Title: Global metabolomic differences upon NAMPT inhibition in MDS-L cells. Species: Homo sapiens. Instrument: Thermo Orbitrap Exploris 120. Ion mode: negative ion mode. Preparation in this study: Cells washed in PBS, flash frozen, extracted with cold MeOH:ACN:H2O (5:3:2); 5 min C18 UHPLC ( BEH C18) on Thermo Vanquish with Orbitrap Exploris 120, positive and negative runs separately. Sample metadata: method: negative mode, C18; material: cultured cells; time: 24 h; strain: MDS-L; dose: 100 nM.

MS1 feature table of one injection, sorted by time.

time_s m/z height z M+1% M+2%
48 874.969 1.9e5 - - -
48 538.975 1.9e5 - - -
48 567.028 1.8e5 - - -
48 278.987 1.8e5 - - -
48 562.971 1.7e5 - - -
48 264.016 3.1e5 - - -
48 731.951 2.5e5 - - -
48 686.018 2.4e5 - - -
48 678.972 2.4e5 - - -
48 772.952 2.3e5 - - -
48 792.968 2.1e5 - - -
48 649.029 1.9e5 - - -
48 83.025 1.8e5 - - -
48 113.993 1.7e5 - - -
48 606.999 1.6e5 - - -
48 582.968 1.5e5 - - -
48 575.495 1.5e5 - - -
48 637.967 3.7e5 - - -
48 600.970 3.1e5 - - -
48 579.966 2.6e5 - - -
48 837.957 2.5e5 - - -
48 587.982 2.5e5 - - -
48 293.012 2.4e5 - - -
48 755.954 2.2e5 - - -
48 731.033 2.1e5 - - -
48 428.977 2.1e5 - - -
48 599.962 2.0e5 - - -
48 836.951 1.7e5 - - -
48 613.960 1.5e5 - - -
48 590.988 1.4e5 - - -
48 755.976 1.0e5 - - -
48 702.970 4.2e5 - - -
48 830.949 3.8e5 - - -
48 865.029 3.7e5 - - -
48 577.009 3.7e5 - - -
48 486.007 3.6e5 - - -
48 912.951 3.5e5 - - -
48 546.962 3.3e5 - - -
48 398.987 3.1e5 - - -
48 316.984 3.0e5 - - -
48 691.492 2.9e5 - - -
48 885.964 2.5e5 - - -
48 609.489 2.5e5 - - -
48 606.970 2.3e5 - - -
48 198.075 2.3e5 - - -
48 764.976 2.3e5 - - -
48 866.978 2.2e5 - - -
48 937.000 2.1e5 - - -
48 553.012 2.1e5 - - -
48 736.965 1.9e5 - - -
48 121.030 1.7e5 - - -
48 404.998 1.7e5 - - -
48 510.980 1.7e5 - - -
48 948.981 1.4e5 - - -
48 900.972 1.4e5 - - -
48 900.930 1.2e5 - - -
48 703.028 1.0e5 - - -
49 705.985 3.3e5 - - -
49 683.983 3.3e5 - - -
49 813.015 3.1e5 - - -
49 545.973 3.0e5 - - -
49 306.981 3.0e5 - - -
49 721.960 2.6e5 - - -
49 411.991 2.5e5 - - -
49 722.967 2.5e5 - - -
49 598.955 2.5e5 - - -
49 697.957 2.5e5 - - -
49 751.482 2.2e5 - - -
49 458.100 2.2e5 - - -
49 623.983 2.2e5 - - -
49 695.963 2.1e5 - - -
49 970.993 2.0e5 - - -
49 966.959 1.9e5 1 61 -
49 725.987 1.9e5 - - -
49 294.093 1.8e5 - - -
49 710.968 1.8e5 - - -
49 861.963 1.7e5 - - -
49 758.967 1.5e5 - - -
49 676.993 1.4e5 - - -
49 201.071 1.3e5 - - -
49 833.485 1.2e5 - - -
49 743.973 4.2e5 2 52 -
49 791.982 3.9e5 2 64 -
49 657.498 3.3e5 2 115 -
49 647.972 3.2e5 - - -
49 854.998 3.2e5 - - -
49 803.962 2.9e5 - - -
49 794.966 2.9e5 - - -
49 873.985 2.8e5 - - -
49 650.491 2.7e5 - - -
49 712.963 2.7e5 - - -
49 720.011 2.6e5 - - -
49 914.987 2.6e5 - - -
49 860.995 2.5e5 - - -
49 669.479 2.3e5 - - -
49 843.016 2.2e5 - - -
49 801.973 2.0e5 - - -
49 890.941 1.9e5 - - -
49 947.032 1.8e5 - - -
49 910.994 1.7e5 - - -
49 835.966 1.7e5 - - -
49 729.976 1.5e5 - - -
49 651.008 1.5e5 - - -
49 859.969 1.4e5 - - -
49 893.956 1.4e5 - - -
49 899.013 1.4e5 - - -
49 849.939 1.3e5 - - -
49 952.944 1.3e5 - - -
49 903.985 1.2e5 - - -
49 717.997 1.2e5 - - -
49 347.020 1.2e5 - - -
49 838.980 9.9e4 - - -
49 862.003 3.5e5 - - -
49 907.979 3.3e5 - - -
49 738.958 3.3e5 - - -
49 739.501 3.0e5 - - -
49 884.956 2.9e5 - - -
49 944.007 2.8e5 - - -
49 961.047 2.6e5 - - -
49 850.024 2.5e5 - - -
49 442.002 2.4e5 - - -
49 780.503 2.2e5 - - -
49 635.963 2.2e5 - - -
49 739.979 2.1e5 - - -
49 601.979 2.0e5 - - -
49 779.960 1.9e5 - - -
49 821.505 1.9e5 - - -
49 802.516 1.7e5 - - -
49 780.981 1.6e5 - - -
49 883.976 1.6e5 - - -
49 932.026 1.5e5 - - -
49 902.965 1.4e5 - - -
49 954.040 1.4e5 - - -
49 565.969 1.4e5 - - -
49 870.942 1.2e5 - - -
49 734.966 1.2e5 - - -
49 789.947 1.1e5 - - -
50 918.980 3.2e5 - - -
50 798.045 3.2e5 - - -
50 884.018 2.2e5 - - -
50 822.961 2.0e5 - - -
50 785.476 1.8e5 - - -
50 814.497 1.8e5 - - -
50 934.955 1.5e5 - - -
50 874.487 1.5e5 - - -
50 867.479 1.4e5 - - -
50 87.009 1.0e5 - - -
50 716.997 4.2e5 - - -
50 746.987 3.2e5 2 45 -
50 594.990 3.0e5 - - -
50 895.998 2.6e5 - - -
50 891.025 2.5e5 - - -
50 688.974 2.5e5 - - -
50 720.950 2.4e5 - - -
50 717.966 2.3e5 - - -
50 765.985 2.1e5 - - -
50 643.984 2.1e5 - - -
50 561.981 2.0e5 - - -
50 669.984 2.0e5 - - -
50 769.009 1.8e5 - - -
50 524.005 1.8e5 - - -
50 929.991 1.6e5 - - -
50 639.956 1.6e5 - - -
50 487.001 1.5e5 - - -
50 951.995 1.4e5 - - -
50 941.972 1.1e5 - - -
50 836.976 4.2e5 - - -
50 524.996 3.9e5 - - -
50 832.984 3.7e5 - - -
50 825.976 3.2e5 - - -
50 809.022 3.1e5 2 55 -
50 761.013 3.0e5 - - -
50 654.962 2.8e5 - - -
50 751.960 2.6e5 - - -
50 802.953 2.6e5 - - -
50 787.988 2.5e5 - - -
50 662.471 2.4e5 - - -
50 628.477 2.4e5 2 104 -
50 225.024 2.3e5 - - -
50 828.990 2.3e5 - - -
50 777.967 2.2e5 - - -
50 457.018 2.2e5 - - -
50 676.964 2.0e5 2 58 -
50 847.988 1.9e5 - - -
50 185.043 1.9e5 - - -
50 925.019 1.8e5 - - -
50 852.951 1.7e5 - - -
50 481.983 1.7e5 - - -
50 142.975 1.6e5 - - -
50 732.972 1.6e5 - - -
50 594.961 1.5e5 - - -
50 851.007 1.4e5 - - -
50 881.971 1.3e5 - - -
50 332.003 1.3e5 - - -
50 778.934 1.3e5 - - -
50 652.962 1.2e5 - - -
50 496.010 1.1e5 - - -
50 706.488 8.7e4 - - -
50 850.962 7.8e4 - - -
50 768.021 3.3e5 - - -
50 802.015 2.9e5 - - -
50 869.992 2.7e5 - - -
50 582.980 2.7e5 - - -
50 616.497 2.7e5 - - -
50 795.007 2.3e5 - - -
50 895.018 2.1e5 - - -
50 760.973 2.1e5 - - -
50 807.990 2.0e5 - - -
50 833.963 1.9e5 - - -
50 922.975 1.8e5 - - -
50 942.941 1.8e5 - - -
50 572.959 1.7e5 - - -
50 773.495 1.7e5 - - -
50 860.936 1.6e5 - - -
50 808.938 1.6e5 - - -
50 913.039 1.5e5 - - -
50 142.996 1.4e5 - - -
50 920.937 1.0e5 - - -
51 567.986 3.3e5 - - -
51 682.974 3.2e5 - - -
51 727.019 2.9e5 - - -
51 698.977 2.6e5 - - -
51 703.473 2.4e5 - - -
51 821.983 2.3e5 - - -
51 679.010 2.0e5 - - -
51 669.957 1.9e5 - - -
51 533.992 1.9e5 - - -
51 120.032 1.5e5 - - -
51 862.507 1.5e5 - - -
51 811.953 1.4e5 - - -
51 826.478 1.3e5 - - -
51 740.481 1.3e5 2 76 -
51 322.995 1.2e5 - - -
51 955.989 8.8e4 - - -
51 756.455 8.7e4 - - -
51 740.958 2.3e5 - - -
51 657.976 2.3e5 - - -
51 799.000 2.1e5 - - -
51 868.925 1.8e5 - - -
51 616.975 1.5e5 - - -
51 471.991 1.3e5 - - -
51 753.963 1.1e5 - - -
51 754.973 4.2e5 - - -
51 703.951 1.5e5 - - -
51 649.947 1.2e5 - - -
51 418.974 9.9e4 - - -
51 460.959 9.5e4 - - -
51 838.935 9.2e4 - - -
51 100.010 6.3e4 - - -
52 576.952 2.9e5 - - -
52 479.978 1.6e5 - - -
52 782.941 1.5e5 - - -
52 591.948 1.4e5 - - -
52 770.948 1.1e5 - - -
52 672.944 1.1e5 - - -
52 158.989 9.5e4 - - -
52 730.930 9.4e4 - - -
52 788.969 9.0e4 - - -
52 508.964 4.1e5 - - -
52 658.955 2.7e5 - - -
52 567.944 1.2e5 - - -
52 661.928 8.9e4 - - -
52 562.936 7.7e4 - - -
52 238.994 1.5e5 - - -
52 544.941 7.2e4 - - -
52 247.985 7.0e4 - - -
52 682.917 5.6e4 - - -
53 536.933 1.6e5 - - -
53 696.931 1.2e5 - - -
53 818.927 9.1e4 - - -
53 412.993 6.1e4 - - -
53 668.957 6.1e4 - - -
53 548.957 1.9e5 - - -
53 464.959 1.8e5 - - -
53 346.974 1.5e5 - - -
53 738.916 1.0e5 - - -
53 388.940 5.7e4 - - -
53 542.928 4.8e4 - - -
53 450.980 3.8e5 - - -
53 426.961 2.8e5 - - -
53 518.967 2.6e5 - - -
53 494.949 1.6e5 - - -
53 412.946 1.5e5 - - -
53 454.930 1.4e5 - - -
53 516.952 1.3e5 - - -
53 171.028 1.3e5 - - -
53 466.954 1.2e5 - - -
53 306.956 9.1e4 - - -
53 484.978 8.9e4 - - -
53 173.104 7.8e4 - - -
53 397.975 7.6e4 - - -
53 552.907 6.9e4 - - -
53 484.920 6.9e4 - - -
53 404.971 6.4e4 - - -
53 606.915 6.3e4 - - -
53 500.936 5.7e4 - - -
53 480.933 5.6e4 - - -
53 524.913 5.0e4 - - -
53 262.955 2.1e5 - - -
53 584.939 1.4e5 - - -
53 434.949 1.4e5 - - -
53 352.945 1.1e5 - - -
53 586.955 8.7e4 - - -
53 534.941 7.8e4 - - -
53 452.938 6.9e4 - - -
53 704.919 6.8e4 - - -
53 532.926 6.7e4 - - -
53 574.910 6.2e4 - - -
53 624.932 6.2e4 - - -
53 444.901 4.1e4 - - -
54 98.025 2.8e5 - - -
54 320.971 1.7e5 - - -
54 508.939 1.1e5 - - -
54 300.953 1.1e5 - - -
54 504.952 8.1e4 - - -
54 95.025 7.9e4 - - -
54 99.020 7.8e4 - - -
54 556.944 7.1e4 - - -
54 572.918 6.8e4 - - -
54 322.968 6.1e4 - - -
54 80.002 5.0e4 - - -
54 366.919 4.8e4 - - -
54 308.952 4.0e4 - - -
54 127.051 3.9e4 - - -
54 314.969 3.9e5 - - -
54 368.977 3.4e5 1 12 -
54 75.009 2.2e5 - - -
54 344.958 2.2e5 - - -
54 436.964 1.8e5 - - -
54 180.067 1.3e5 - - -
54 97.041 1.2e5 - - -
54 298.932 1.1e5 - - -
54 330.943 1.0e5 - - -
54 426.935 8.9e4 - - -
54 384.951 7.2e4 - - -
54 128.961 6.5e4 - - -
54 234.981 6.5e4 - - -
54 388.959 6.3e4 - - -
54 402.917 6.2e4 - - -
54 196.983 5.4e4 - - -
54 168.067 4.7e4 - - -
54 592.900 3.0e4 - - -
54 104.954 1.5e5 - - -
54 198.075 1.1e5 - - -
54 372.927 1.1e5 - - -
54 344.932 8.2e4 - - -
54 156.965 8.0e4 - - -
54 502.936 7.7e4 - - -
54 218.950 7.4e4 - - -
54 420.933 6.0e4 - - -
54 492.907 5.8e4 - - -
54 284.916 5.3e4 - - -
54 370.935 4.9e4 - - -
54 570.923 4.4e4 - - -
54 260.910 3.0e4 - - -
54 354.961 1.7e5 - - -
54 270.942 1.2e5 - - -
54 94.981 1.1e5 - - -
54 224.934 6.8e4 - - -
54 422.949 6.8e4 - - -
54 494.923 5.9e4 - - -
54 238.910 5.8e4 - - -
54 340.916 5.7e4 - - -
54 252.083 4.8e4 - - -
54 520.926 3.9e4 - - -
54 158.939 3.0e4 - - -
55 286.974 3.3e5 - - -
55 290.924 9.1e4 - - -
55 208.935 7.6e4 - - -
55 164.978 5.8e4 - - -
55 240.947 5.7e4 - - -
55 338.930 5.7e4 - - -
55 114.980 5.4e4 - - -
55 368.919 4.2e4 - - -
55 460.925 3.8e4 - - -
55 478.891 3.7e4 - - -
55 362.898 3.5e4 - - -
55 188.046 3.4e4 - - -
55 518.910 3.2e4 - - -
55 296.927 3.1e4 - - -
55 292.921 3.1e4 - - -
55 84.991 4.3e5 - - -
55 222.937 2.2e5 - - -
55 304.940 1.7e5 - - -
55 272.958 1.5e5 - - -
55 317.977 1.4e5 - - -
55 162.960 1.1e5 - - -
55 302.948 7.2e4 - - -
55 310.935 6.5e4 - - -
55 244.963 5.4e4 - - -
55 412.920 5.3e4 - - -
55 215.033 4.6e4 - - -
55 410.904 4.5e4 - - -
55 170.080 4.4e4 - - -
55 388.901 4.3e4 - - -
55 172.958 3.9e4 - - -
55 385.964 3.8e4 - - -
55 264.926 3.7e4 - - -
55 358.911 3.2e4 - - -
55 396.888 3.2e4 - - -
